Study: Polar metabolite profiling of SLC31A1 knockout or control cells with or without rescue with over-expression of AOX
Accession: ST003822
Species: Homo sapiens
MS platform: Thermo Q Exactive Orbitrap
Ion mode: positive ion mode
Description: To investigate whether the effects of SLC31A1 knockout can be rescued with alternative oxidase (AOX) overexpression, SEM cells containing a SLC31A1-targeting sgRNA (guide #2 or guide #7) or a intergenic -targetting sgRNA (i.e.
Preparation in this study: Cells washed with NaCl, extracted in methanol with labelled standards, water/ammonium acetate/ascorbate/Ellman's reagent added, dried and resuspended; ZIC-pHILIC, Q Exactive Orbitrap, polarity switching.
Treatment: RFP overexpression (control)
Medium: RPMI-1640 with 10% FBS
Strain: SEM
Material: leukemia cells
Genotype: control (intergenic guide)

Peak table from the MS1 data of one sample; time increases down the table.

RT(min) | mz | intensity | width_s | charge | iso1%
5.68 | 164.067 | 4.0e4 | 47 | - | -
5.68 | 139.112 | 3.4e4 | 47 | - | -
5.68 | 394.169 | 3.0e4 | 18 | - | -
5.68 | 139.163 | 3.0e4 | 13 | - | -
5.68 | 297.134 | 2.6e4 | 30 | - | -
5.68 | 810.595 | 2.6e4 | 19 | - | -
5.70 | 306.098 | 1.1e5 | 18 | - | -
5.70 | 133.099 | 6.6e4 | 15 | - | -
5.70 | 197.092 | 6.2e4 | 30 | - | -
5.70 | 678.010 | 3.9e4 | 19 | - | -
5.70 | 245.194 | 3.2e4 | 79 | - | -
5.70 | 294.054 | 3.2e4 | 37 | - | -
5.70 | 167.107 | 3.1e4 | 69 | - | -
5.70 | 191.066 | 2.9e4 | 7 | - | -
5.70 | 270.316 | 2.7e4 | 31 | - | -
5.73 | 91.107 | 6.7e4 | 24 | - | -
5.73 | 452.321 | 6.1e4 | 56 | - | -
5.73 | 221.092 | 4.3e4 | 58 | - | -
5.73 | 239.128 | 2.6e4 | 25 | - | -
5.75 | 319.065 | 1.3e5 | 46 | - | -
5.75 | 134.109 | 4.2e4 | 31 | - | -
5.75 | 142.123 | 4.0e4 | 44 | - | -
5.75 | 318.117 | 3.8e4 | 31 | - | -
5.75 | 156.138 | 2.9e4 | 87 | - | -
5.75 | 74.087 | 2.5e4 | 16 | - | -
5.78 | 132.066 | 3.2e5 | 9 | - | -
5.78 | 146.980 | 2.1e5 | 107 | - | -
5.78 | 289.091 | 2.1e5 | 36 | 1 | 16
5.78 | 127.039 | 1.7e5 | 27 | - | -
5.78 | 118.082 | 1.4e5 | 21 | - | -
5.78 | 132.097 | 1.2e5 | 28 | - | -
5.78 | 131.081 | 5.8e4 | 27 | - | -
5.78 | 210.061 | 5.6e4 | 57 | - | -
5.78 | 138.122 | 5.2e4 | 22 | - | -
5.78 | 215.066 | 4.9e4 | 83 | - | -
5.78 | 132.095 | 4.3e4 | 34 | - | -
5.78 | 90.547 | 3.5e4 | 13 | - | -
5.78 | 155.107 | 3.4e4 | 16 | - | -
5.78 | 232.101 | 3.3e4 | 18 | - | -
5.78 | 218.139 | 3.3e4 | 19 | - | -
5.78 | 664.454 | 3.1e4 | 49 | - | -
5.78 | 153.091 | 2.8e4 | 79 | - | -
5.78 | 125.090 | 2.8e4 | 21 | - | -
5.80 | 134.118 | 1.1e5 | 27 | - | -
5.80 | 103.955 | 3.7e4 | 95 | - | -
5.80 | 152.016 | 3.3e4 | 140 | - | -
5.80 | 313.175 | 2.7e4 | 88 | - | -
5.83 | 130.159 | 3.6e5 | 30 | 1 | 12
5.83 | 320.077 | 6.9e4 | 27 | - | -
5.83 | 122.070 | 4.0e4 | 39 | - | -
5.83 | 396.093 | 2.7e4 | 12 | - | -
5.83 | 230.248 | 2.5e4 | 15 | - | -
5.85 | 90.055 | 1.5e5 | 39 | - | -
5.85 | 113.023 | 5.8e4 | 39 | - | -
5.85 | 183.077 | 3.2e4 | 43 | - | -
5.85 | 227.103 | 3.0e4 | 46 | - | -
5.85 | 681.476 | 2.9e4 | 15 | - | -
5.85 | 120.070 | 2.9e4 | 19 | - | -
5.85 | 254.160 | 2.5e4 | 15 | - | -
5.88 | 160.060 | 1.3e5 | 42 | - | -
5.90 | 138.076 | 1.5e5 | 39 | - | -
5.90 | 410.072 | 8.2e4 | 9 | - | -
5.90 | 428.082 | 8.1e4 | 12 | - | -
5.90 | 294.082 | 5.3e4 | 13 | - | -
5.90 | 235.081 | 4.0e4 | 36 | - | -
5.90 | 338.034 | 2.4e4 | 21 | - | -
5.93 | 516.037 | 1.5e5 | 36 | 1 | 30
5.93 | 414.034 | 5.0e4 | 19 | - | -
5.93 | 161.092 | 4.3e4 | 24 | - | -
5.93 | 691.990 | 4.0e4 | 49 | - | -
5.93 | 90.547 | 3.3e4 | 15 | - | -
5.95 | 406.015 | 3.0e4 | 19 | - | -
5.95 | 136.112 | 2.9e4 | 45 | - | -
5.95 | 186.149 | 2.7e4 | 21 | - | -
5.95 | 244.081 | 2.5e4 | 6 | - | -
5.95 | 154.086 | 2.4e4 | 10 | - | -
5.98 | 146.060 | 1.1e5 | 24 | - | -
5.98 | 227.212 | 3.5e4 | 113 | - | -
5.98 | 151.056 | 3.0e4 | 24 | - | -
6.00 | 132.066 | 3.2e5 | 22 | 1 | 10
6.00 | 144.081 | 6.6e4 | 25 | - | -
6.00 | 132.081 | 4.5e4 | 24 | - | -
6.00 | 390.119 | 3.9e4 | 36 | - | -
6.00 | 136.076 | 2.8e4 | 15 | - | -
6.00 | 130.065 | 2.5e4 | 21 | - | -
6.03 | 143.082 | 3.0e5 | 37 | - | -
6.03 | 72.044 | 1.1e5 | 47 | - | -
6.03 | 139.123 | 6.7e4 | 15 | - | -
6.03 | 131.034 | 3.4e4 | 28 | - | -
6.03 | 403.004 | 3.0e4 | 21 | - | -
6.03 | 149.117 | 2.8e4 | 39 | - | -
6.03 | 164.092 | 2.5e4 | 21 | - | -
6.05 | 270.120 | 9.5e4 | 24 | - | -
6.05 | 157.071 | 7.9e4 | 25 | - | -
6.05 | 272.135 | 7.2e4 | 21 | - | -
6.05 | 155.075 | 7.0e4 | 24 | - | -
6.05 | 159.092 | 6.6e4 | 25 | - | -
6.05 | 185.165 | 5.6e4 | 34 | - | -
6.05 | 237.196 | 4.0e4 | 48 | - | -
6.05 | 174.112 | 3.3e4 | 58 | - | -
